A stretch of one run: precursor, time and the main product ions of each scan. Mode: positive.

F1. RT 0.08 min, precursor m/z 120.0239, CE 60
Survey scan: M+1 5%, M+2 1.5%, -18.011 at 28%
97.0081, 999 | 120.0239, 382 | 78.9977, 234
84.9604, 109 | 60.9873, 78 | 56.9657, 43
59.9311, 37 | 60.9389, 24 | 102.0134, 21
77.9415, 20

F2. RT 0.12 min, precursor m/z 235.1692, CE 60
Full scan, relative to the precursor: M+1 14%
235.1687, 999 | 57.0708, 779 | 72.9379, 522
113.9638, 315 | 90.9482, 247 | 56.9657, 145
179.1064, 131 | 55.9352, 128 | 84.9603, 116
225.8871, 84 | 207.8755, 67 | 51.9408, 56

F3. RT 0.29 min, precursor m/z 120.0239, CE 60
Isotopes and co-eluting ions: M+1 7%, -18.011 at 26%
97.0082, 999 | 120.0239, 367 | 78.9978, 235
60.9873, 77 | 84.9603, 59 | 56.9657, 24

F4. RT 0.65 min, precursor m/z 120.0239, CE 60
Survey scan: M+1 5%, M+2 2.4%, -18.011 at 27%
97.0081, 999 | 120.0238, 359 | 78.9977, 230
60.9873, 80 | 84.9603, 60 | 56.9657, 30
102.0135, 23

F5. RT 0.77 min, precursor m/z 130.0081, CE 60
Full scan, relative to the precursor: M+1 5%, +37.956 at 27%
97.0081, 999 | 71.9301, 628 | 72.9379, 374
125.9612, 327 | 107.9508, 253 | 70.9426, 237
78.9977, 177 | 89.9405, 175 | 120.0240, 117
90.9483, 109 | 88.9530, 102 | 55.9353, 69
107.0014, 57 | 56.9358, 56 | 111.9687, 52
60.9873, 51 | 102.0223, 31 | 88.9908, 26
106.9633, 23

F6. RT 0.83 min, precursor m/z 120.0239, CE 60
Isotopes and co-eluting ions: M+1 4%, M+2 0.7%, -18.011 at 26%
97.0081, 999 | 120.0238, 384 | 78.9977, 238
60.9873, 78 | 84.9604, 52 | 56.9657, 32
102.0135, 22

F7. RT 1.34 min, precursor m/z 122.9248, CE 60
105.0037, 999 | 86.9933, 379 | 68.9830, 145
100.0249, 122 | 95.0497, 57 | 118.0351, 56
106.0044, 28 | 79.0549, 24 | 67.0550, 24
58.9985, 23 | 81.0706, 21

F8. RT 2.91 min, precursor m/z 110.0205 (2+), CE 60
87.0047, 999 | 113.9640, 726 | 131.9744, 319
96.0099, 196 | 72.9379, 185 | 90.9483, 112
97.0100, 80 | 88.0048, 77 | 98.5125, 68
115.9643, 61 | 87.5062, 57 | 77.9993, 43
55.9352, 23 | 116.9723, 22

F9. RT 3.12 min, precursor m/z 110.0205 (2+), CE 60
87.0047, 999 | 113.9640, 741 | 131.9743, 284
96.0099, 224 | 72.9379, 176 | 90.9483, 94
98.5125, 64 | 87.5062, 42 | 77.9993, 38
97.0101, 25 | 55.9352, 22

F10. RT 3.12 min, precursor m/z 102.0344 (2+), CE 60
56.9657, 999 | 67.5107, 286 | 76.5159, 215
88.0238, 169 | 79.0186, 162 | 97.0081, 100
58.0660, 73 | 58.5055, 51 | 61.0405, 24
85.5211, 23

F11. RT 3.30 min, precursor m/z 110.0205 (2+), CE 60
87.0046, 999 | 113.9640, 836 | 131.9743, 310
72.9379, 251 | 96.0098, 212 | 90.9483, 126
98.5125, 61 | 87.5062, 51 | 77.9993, 35
114.9662, 28 | 115.9644, 27 | 55.9352, 26

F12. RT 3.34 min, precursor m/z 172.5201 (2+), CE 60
72.9379, 999 | 148.9772, 936 | 71.9301, 855
148.0393, 827 | 125.9612, 660 | 90.9038, 535
107.9508, 528 | 113.9641, 501 | 92.0501, 423
130.9665, 412 | 89.9404, 390 | 131.9745, 328
55.9353, 311 | 68.9430, 301 | 162.0548, 290
90.9483, 280 | 109.9690, 213 | 65.0394, 190
149.9402, 183 | 116.0500, 149 | 161.0469, 145
161.0121, 145 | 133.0523, 140 | 128.9510, 126
86.0969, 104 | 131.9298, 94 | 97.0081, 92
138.0093, 83

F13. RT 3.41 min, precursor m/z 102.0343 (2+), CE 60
56.9657, 999 | 67.5107, 292 | 76.5159, 204
79.0186, 177 | 88.0238, 170 | 58.0660, 58
97.0080, 49 | 58.5054, 44 | 61.0404, 36
60.0453, 23 | 90.5264, 22 | 85.5211, 20

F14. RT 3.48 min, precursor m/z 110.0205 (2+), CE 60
87.0047, 999 | 113.9640, 716 | 131.9744, 295
96.0099, 235 | 72.9379, 152 | 90.9483, 103
98.5126, 90 | 87.5062, 52 | 77.9993, 45
114.9666, 29 | 88.0050, 27 | 55.9352, 24
92.3042, 24 | 97.0102, 23 | 86.5062, 23

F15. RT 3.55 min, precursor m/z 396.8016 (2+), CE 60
114.0917, 999 | 96.0813, 212 | 69.0707, 169
79.0549, 130 | 209.1648, 71 | 113.1078, 66
72.0815, 51 | 67.0551, 38 | 115.0951, 37
228.1591, 35 | 97.0653, 30 | 322.2481, 29
226.1917, 28 | 91.0549, 28 | 435.3334, 23
81.0705, 21 | 227.1747, 20

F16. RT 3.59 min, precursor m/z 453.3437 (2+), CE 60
114.0917, 999 | 96.0813, 259 | 69.0707, 167
79.0549, 116 | 209.1650, 95 | 113.1077, 82
228.1595, 53 | 115.0952, 49 | 226.1916, 39
322.2480, 33 | 97.0654, 24 | 435.3347, 24
84.0814, 23 | 67.0550, 22 | 227.1754, 22
548.4199, 22 | 566.4290, 22 | 565.4448, 21

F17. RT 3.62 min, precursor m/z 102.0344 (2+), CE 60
56.9657, 999 | 67.5107, 244 | 76.5159, 210
79.0186, 184 | 88.0238, 181 | 58.0660, 83
58.5055, 44 | 61.0405, 28 | 97.0083, 28
85.5210, 25 | 97.0288, 23

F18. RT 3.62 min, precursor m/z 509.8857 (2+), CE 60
114.0917, 999 | 96.0813, 278 | 79.0548, 140
209.1650, 126 | 113.1077, 90 | 228.1596, 71
115.0951, 42 | 226.1907, 40 | 341.2424, 36
322.2473, 36 | 227.1769, 32 | 435.3313, 31
548.4160, 29 | 97.0653, 28 | 84.0815, 28
110.0717, 27 | 91.0549, 24 | 565.4424, 24
678.5253, 23 | 339.2758, 22 | 95.0496, 21

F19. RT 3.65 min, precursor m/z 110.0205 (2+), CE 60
87.0047, 999 | 113.9640, 702 | 131.9744, 280
96.0099, 233 | 72.9379, 173 | 90.9483, 88
87.5064, 56 | 98.5126, 55 | 77.9994, 27
88.0049, 25 | 55.9352, 25 | 92.3067, 24
114.9654, 22 | 96.5110, 22 | 154.9902, 21

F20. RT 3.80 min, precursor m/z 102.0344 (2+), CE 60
56.9657, 999 | 67.5107, 254 | 76.5159, 246
88.0237, 223 | 79.0186, 175 | 58.0660, 96
58.5054, 52 | 61.0405, 29 | 85.5211, 29
74.0972, 24 | 97.0289, 23 | 97.0081, 21

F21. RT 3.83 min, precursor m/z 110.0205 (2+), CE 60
87.0047, 999 | 113.9640, 788 | 131.9744, 287
96.0099, 239 | 72.9379, 183 | 90.9483, 97
98.5126, 87 | 87.5061, 43 | 77.9993, 40
88.0045, 32 | 115.9638, 28 | 55.9353, 26
114.9655, 25 | 97.0100, 24

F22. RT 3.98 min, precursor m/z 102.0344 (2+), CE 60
56.9657, 999 | 67.5107, 231 | 88.0238, 217
76.5159, 206 | 79.0185, 195 | 58.0660, 68
58.5055, 47 | 61.0405, 29 | 97.0290, 23

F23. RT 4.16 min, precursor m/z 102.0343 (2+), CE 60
56.9657, 999 | 88.0238, 248 | 76.5159, 220
67.5107, 218 | 79.0185, 163 | 58.0660, 82
58.5055, 46 | 97.0080, 24 | 85.5210, 23
60.0452, 23

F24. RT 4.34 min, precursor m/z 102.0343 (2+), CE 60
56.9657, 999 | 67.5107, 252 | 76.5159, 238
88.0238, 212 | 79.0186, 187 | 58.0660, 89
61.0405, 35 | 58.5055, 34 | 85.5212, 28
97.0081, 27 | 97.0289, 26 | 60.0452, 24
92.3033, 23

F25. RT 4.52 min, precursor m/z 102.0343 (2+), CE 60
56.9657, 999 | 76.5159, 260 | 67.5107, 221
88.0237, 220 | 79.0186, 203 | 58.0661, 106
58.5055, 50 | 85.5210, 40 | 61.0404, 37
70.0133, 24

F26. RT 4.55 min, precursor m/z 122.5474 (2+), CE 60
56.9657, 999 | 79.0186, 630 | 88.0238, 473
67.5107, 324 | 76.5159, 190 | 58.5054, 84
90.5265, 78 | 70.0133, 72 | 99.5316, 59
107.0734, 35 | 97.0289, 28 | 79.5205, 28
95.0497, 27 | 81.0705, 22

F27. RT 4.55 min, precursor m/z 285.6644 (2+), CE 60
56.9657, 999 | 224.1244, 343 | 215.1197, 259
233.1303, 165 | 81.0708, 163 | 67.0551, 163
105.0703, 134 | 95.0860, 126 | 91.0549, 103
119.0857, 101 | 55.0551, 93 | 79.0550, 91
93.0706, 90 | 206.1141, 86 | 107.0859, 83
224.6266, 44 | 145.1007, 43 | 147.1173, 38
92.3031, 38 | 143.0853, 37 | 242.1357, 37
117.0703, 36 | 69.0706, 36 | 251.1416, 32
235.6325, 32 | 133.1016, 30 | 85.0652, 28
244.6386, 27

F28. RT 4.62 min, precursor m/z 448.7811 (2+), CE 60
105.0703, 999 | 91.0547, 868 | 81.0706, 826
93.0703, 717 | 79.0549, 624 | 67.0550, 619
95.0860, 562 | 119.0859, 545 | 107.0861, 514
145.1013, 425 | 131.0858, 396 | 429.2296, 302
121.1014, 288 | 159.1166, 282 | 411.2227, 280
447.2422, 279 | 117.0704, 262 | 149.0232, 255
137.0459, 245 | 133.1013, 233 | 355.2638, 231
143.0862, 226 | 95.0498, 133 | 135.1166, 132
109.1017, 130 | 185.1331, 127 | 92.3065, 125
199.1482, 118

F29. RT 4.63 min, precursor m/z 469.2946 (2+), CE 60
447.2414, 999 | 81.0706, 904 | 429.2310, 846
105.0703, 721 | 465.2519, 694 | 93.0704, 580
355.2628, 562 | 91.0548, 537 | 95.0861, 503
159.1168, 470 | 67.0550, 464 | 411.2198, 426
119.0857, 415 | 79.0550, 399 | 107.0859, 377
131.0858, 310 | 145.1013, 294 | 133.1013, 256
121.1012, 210 | 135.1172, 202 | 147.1168, 201
161.1325, 200 | 117.0703, 190 | 143.0857, 188
157.1017, 170 | 448.2448, 166 | 109.1016, 163
430.2344, 160

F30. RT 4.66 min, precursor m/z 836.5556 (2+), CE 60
447.2422, 999 | 429.2306, 942 | 355.2633, 727
632.4125, 694 | 411.2210, 594 | 632.9151, 570
465.2531, 415 | 819.5136, 359 | 855.5312, 280
159.1167, 211 | 373.2729, 203 | 430.2364, 176
119.0860, 170 | 820.5170, 169 | 412.2237, 151
448.2437, 151 | 856.5351, 149 | 133.1012, 147
161.1323, 138 | 466.2551, 133 | 393.2115, 131
147.1167, 130 | 131.0854, 125 | 145.1010, 124
435.2416, 121 | 356.2666, 120 | 399.2197, 112
652.9264, 101

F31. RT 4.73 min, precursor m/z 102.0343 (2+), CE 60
56.9657, 999 | 76.5159, 229 | 67.5107, 213
88.0238, 203 | 79.0186, 164 | 58.0660, 92
58.5054, 42 | 61.0406, 26 | 85.5213, 24
70.0132, 23 | 60.0452, 23 | 97.0290, 20

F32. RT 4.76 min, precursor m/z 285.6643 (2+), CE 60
56.9657, 999 | 240.2320, 691 | 81.0706, 331
57.0707, 298 | 95.0861, 292 | 91.0551, 242
67.0550, 240 | 224.1251, 237 | 233.1291, 235
93.0703, 220 | 105.0703, 205 | 119.0857, 190
55.0551, 190 | 242.1349, 131 | 241.2345, 128
69.0706, 124 | 79.0550, 122 | 58.0660, 120
117.0699, 78 | 71.0864, 77 | 215.1199, 73
206.1144, 72 | 92.3029, 71 | 109.1013, 69
107.0858, 65 | 131.0857, 54 | 83.0862, 45
235.6325, 44

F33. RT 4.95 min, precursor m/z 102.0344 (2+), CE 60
56.9657, 999 | 67.5107, 286 | 76.5159, 205
88.0238, 188 | 79.0185, 147 | 58.0660, 121
58.5054, 59 | 61.0405, 31 | 60.0453, 27
85.5209, 22

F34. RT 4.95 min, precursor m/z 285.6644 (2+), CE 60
56.9657, 999 | 224.1247, 337 | 233.1296, 222
81.0706, 190 | 67.0550, 169 | 95.0861, 157
105.0703, 136 | 91.0548, 132 | 215.1194, 127
79.0550, 125 | 55.0552, 114 | 93.0705, 89
57.0707, 89 | 224.6261, 86 | 107.0860, 78
240.2322, 74 | 206.1137, 68 | 363.1838, 62
92.3055, 50 | 69.0707, 40 | 119.0858, 39
115.9640, 38 | 242.1346, 38 | 131.0858, 37
145.1010, 35 | 116.9723, 34 | 133.1014, 33
85.0654, 32

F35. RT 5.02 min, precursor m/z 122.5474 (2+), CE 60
56.9657, 999 | 79.0185, 639 | 88.0237, 453
67.5107, 310 | 76.5159, 187 | 58.5054, 88
90.5264, 86 | 70.0133, 78 | 99.5316, 47
107.0734, 27 | 97.0289, 26 | 79.5204, 24
100.0247, 21

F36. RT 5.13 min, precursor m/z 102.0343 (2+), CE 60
56.9657, 999 | 67.5107, 221 | 88.0238, 192
76.5159, 188 | 58.0660, 152 | 79.0186, 138
61.0405, 41 | 58.5055, 35 | 92.3063, 23

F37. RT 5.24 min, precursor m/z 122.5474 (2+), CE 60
56.9657, 999 | 79.0186, 692 | 88.0238, 471
67.5107, 300 | 76.5159, 193 | 90.5264, 96
58.5054, 80 | 70.0133, 78 | 99.5316, 56
97.0289, 30 | 79.5204, 27 | 107.0734, 27
88.5257, 20

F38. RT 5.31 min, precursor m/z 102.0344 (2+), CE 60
56.9657, 999 | 67.5107, 233 | 88.0238, 230
79.0186, 215 | 76.5159, 190 | 58.0660, 125
58.5054, 46 | 61.0405, 40 | 60.0452, 29
92.3064, 23

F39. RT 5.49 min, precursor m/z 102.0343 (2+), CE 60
56.9657, 999 | 76.5158, 243 | 67.5107, 240
88.0238, 195 | 79.0185, 174 | 58.0660, 115
58.5054, 41 | 60.0452, 37 | 61.0403, 36

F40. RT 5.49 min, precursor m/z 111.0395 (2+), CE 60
97.0100, 999 | 115.9643, 828 | 88.0048, 781
116.9722, 342 | 88.5036, 277 | 133.9743, 230
87.5059, 187 | 113.9642, 175 | 98.0077, 156
117.9597, 150 | 56.9657, 145 | 89.0026, 144
87.0047, 141 | 57.9357, 134 | 131.9744, 115
116.9624, 103 | 106.0152, 58 | 55.0551, 55
99.5126, 54 | 76.5158, 50 | 72.9380, 43
90.9483, 42 | 92.3063, 41 | 107.0127, 39
118.9675, 39 | 132.9754, 38 | 135.9700, 36
114.9659, 36

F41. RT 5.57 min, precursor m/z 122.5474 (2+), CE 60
56.9657, 999 | 79.0186, 688 | 88.0238, 458
67.5107, 327 | 76.5159, 195 | 90.5264, 96
70.0133, 80 | 58.5054, 77 | 99.5316, 54
79.5204, 32 | 88.5257, 24 | 107.0734, 23
97.0289, 22

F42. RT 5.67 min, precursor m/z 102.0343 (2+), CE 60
56.9657, 999 | 67.5107, 229 | 76.5159, 216
79.0185, 197 | 88.0237, 183 | 58.0660, 161
58.5054, 59 | 61.0404, 58 | 60.0452, 52
85.5212, 31 | 97.0289, 31 | 74.0972, 30

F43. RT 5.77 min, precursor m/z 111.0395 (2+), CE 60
88.0048, 999 | 115.9644, 901 | 97.0100, 843
116.9722, 347 | 133.9748, 287 | 88.5034, 247
87.0049, 192 | 117.9598, 144 | 113.9640, 143
55.0551, 142 | 87.5059, 141 | 98.0076, 138
99.5127, 120 | 56.9657, 117 | 57.9356, 115
89.0023, 111 | 106.0152, 103 | 92.3037, 81
72.9378, 50 | 69.0706, 47 | 76.5157, 35
83.0496, 33 | 135.9701, 31 | 134.9716, 31
108.5179, 28 | 221.8864, 27 | 118.9672, 26
84.9463, 25

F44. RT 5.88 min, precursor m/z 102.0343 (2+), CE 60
56.9657, 999 | 67.5107, 272 | 88.0237, 236
76.5158, 218 | 58.0660, 197 | 79.0185, 162
92.3046, 50 | 58.5054, 39 | 60.0453, 35
61.0406, 22 | 90.5267, 22

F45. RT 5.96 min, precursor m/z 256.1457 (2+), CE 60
56.9657, 999 | 224.1244, 442 | 233.1298, 417
57.0708, 266 | 67.0550, 235 | 215.1195, 201
85.0654, 120 | 233.6315, 112 | 363.1838, 109
345.1748, 101 | 224.6261, 55 | 81.0706, 53
79.0550, 52 | 107.0857, 49 | 60.0817, 49
93.0704, 48 | 69.0706, 47 | 105.0705, 44
206.1135, 42 | 235.6325, 42 | 91.0545, 39
119.0860, 37 | 196.0926, 35 | 95.0859, 35
92.3023, 34 | 55.0551, 33 | 244.6382, 32
215.6204, 31

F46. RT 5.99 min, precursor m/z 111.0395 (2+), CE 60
88.0048, 999 | 115.9645, 931 | 97.0100, 828
116.9722, 340 | 133.9748, 292 | 88.5037, 266
98.0079, 208 | 89.0026, 204 | 117.9602, 175
113.9639, 172 | 87.5055, 128 | 99.5128, 111
87.0047, 110 | 57.9357, 109 | 55.0551, 108
106.0154, 107 | 76.5158, 54 | 108.5180, 51
56.9656, 49 | 92.3043, 48 | 118.9671, 32
74.9379, 30 | 83.0497, 30 | 156.9904, 30
93.0704, 29 | 131.9739, 29 | 100.0117, 29
56.8302, 26

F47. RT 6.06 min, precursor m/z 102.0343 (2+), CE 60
56.9657, 999 | 67.5107, 225 | 79.0186, 201
76.5159, 200 | 58.0661, 171 | 88.0238, 160
61.0405, 55 | 58.5054, 41 | 85.5209, 37
97.0290, 23

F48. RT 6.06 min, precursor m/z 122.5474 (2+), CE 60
56.9657, 999 | 79.0185, 641 | 88.0237, 453
67.5107, 300 | 76.5159, 178 | 90.5264, 92
58.5054, 85 | 70.0133, 75 | 99.5316, 56
79.5204, 27 | 107.0734, 25 | 97.0289, 22
88.5257, 21

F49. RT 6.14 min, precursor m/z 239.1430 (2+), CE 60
56.9657, 999 | 225.1322, 559 | 67.0551, 488
81.0706, 426 | 91.0547, 423 | 95.0859, 378
105.0702, 369 | 79.0550, 336 | 93.0704, 251
119.0857, 223 | 55.0551, 218 | 69.0706, 139
225.6341, 88 | 236.6400, 87 | 107.0862, 71
131.0856, 65 | 197.0998, 63 | 109.1018, 59
189.0432, 51 | 71.9526, 50 | 147.1164, 49
95.0494, 49 | 175.0277, 47 | 285.1392, 47
216.1285, 46 | 74.9760, 46 | 221.1535, 45
365.8530, 41

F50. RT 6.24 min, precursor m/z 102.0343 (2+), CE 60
56.9657, 999 | 67.5107, 253 | 76.5159, 220
88.0237, 206 | 79.0186, 164 | 58.0660, 145
61.0405, 47 | 58.5055, 39 | 74.0972, 37
60.0453, 33

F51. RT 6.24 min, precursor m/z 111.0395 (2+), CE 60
97.0101, 999 | 115.9644, 889 | 88.0048, 716
116.9722, 338 | 98.0078, 260 | 88.5033, 231
133.9747, 225 | 117.9598, 151 | 99.5127, 148
89.0026, 136 | 57.9356, 109 | 55.0552, 109
118.9676, 95 | 106.0153, 86 | 87.5061, 53
116.9627, 50 | 87.0047, 44 | 83.0499, 43
56.9655, 41 | 69.0707, 40 | 108.5181, 39
113.9639, 38 | 135.9703, 37 | 134.9725, 34
78.9997, 28 | 76.5154, 27 | 100.0114, 26
151.9107, 25

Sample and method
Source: Rattus norvegicus
Acquired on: Thermo Q Exactive Orbitrap
Treatment: Rhododendron molle extract
Health: CCl4-induced liver fibrosis
Time: 2 weeks
Dose: 0.07875 g/kg body weight
Material: feces
Sample: sample source: RM
Data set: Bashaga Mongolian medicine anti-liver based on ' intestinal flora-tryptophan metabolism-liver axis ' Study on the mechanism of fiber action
